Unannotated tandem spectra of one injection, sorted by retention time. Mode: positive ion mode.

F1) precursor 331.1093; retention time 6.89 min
314.127[999]
199.036[716]
177.047[600]
86.097[549]
114.996[484]
186.165[308]
158.101[283]
98.980[280]
257.114[271]
185.162[230]

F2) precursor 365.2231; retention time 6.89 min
89.942[999]
245.077[900]
263.092[777]
255.073[764]
263.081[699]
305.121[669]
176.020[635]
159.005[543]
177.016[510]
291.083[490]

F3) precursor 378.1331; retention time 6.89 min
226.063[999]
262.082[452]
176.016[400]
272.069[312]
186.982[279]
158.001[257]
157.990[162]
142.981[136]
124.974[135]
211.007[121]

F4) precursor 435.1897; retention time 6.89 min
303.114[999]
257.105[919]
153.023[535]
143.039[533]
229.109[329]
171.037[276]
56.967[169]
125.028[150]
217.040[122]
435.195[120]

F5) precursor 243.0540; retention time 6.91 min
110.975[999]
66.988[360]
71.953[155]
98.979[109]
64.970[108]
183.065[99]
143.033[88]
56.971[55]

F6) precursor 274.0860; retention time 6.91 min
201.043[999]
187.004[600]
56.943[502]
156.990[479]
233.000[303]
100.934[284]
77.037[249]
55.935[212]
157.001[106]
146.118[103]

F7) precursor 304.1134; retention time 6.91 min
263.075[999]
131.001[542]
111.118[400]
112.991[378]
304.113[248]
56.967[215]
153.027[176]
72.083[161]
125.027[159]
109.033[148]

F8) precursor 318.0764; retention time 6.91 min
226.064[999]
158.001[678]
176.012[625]
211.006[547]
55.938[544]
142.978[525]
72.938[439]
262.086[346]
89.940[334]
127.993[242]

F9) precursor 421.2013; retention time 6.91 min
289.121[999]
175.051[625]
261.122[523]
133.009[505]
114.995[461]
271.115[259]
421.201[258]
253.096[167]
261.141[119]
157.040[118]

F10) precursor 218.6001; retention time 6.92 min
153.019[999]
200.127[641]
116.992[620]
110.975[618]
56.967[494]
69.070[381]
124.989[381]
71.955[299]
135.000[246]
144.096[226]

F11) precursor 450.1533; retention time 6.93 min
213.021[999]
226.065[722]
158.001[637]
290.081[637]
176.011[607]
262.083[606]
183.012[392]
272.077[319]
254.052[308]
318.070[301]

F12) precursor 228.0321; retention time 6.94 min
182.084[999]
72.940[539]
113.964[232]
155.056[163]
181.079[117]
56.944[99]
155.064[81]
70.953[37]

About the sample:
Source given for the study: vinegar
Acquired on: Agilent 5977B,  TripleTOF5600
Material: commercial vinegar
Dataset: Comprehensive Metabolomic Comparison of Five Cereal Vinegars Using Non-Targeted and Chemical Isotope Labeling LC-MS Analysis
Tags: GC-MS, LC-MS
Repository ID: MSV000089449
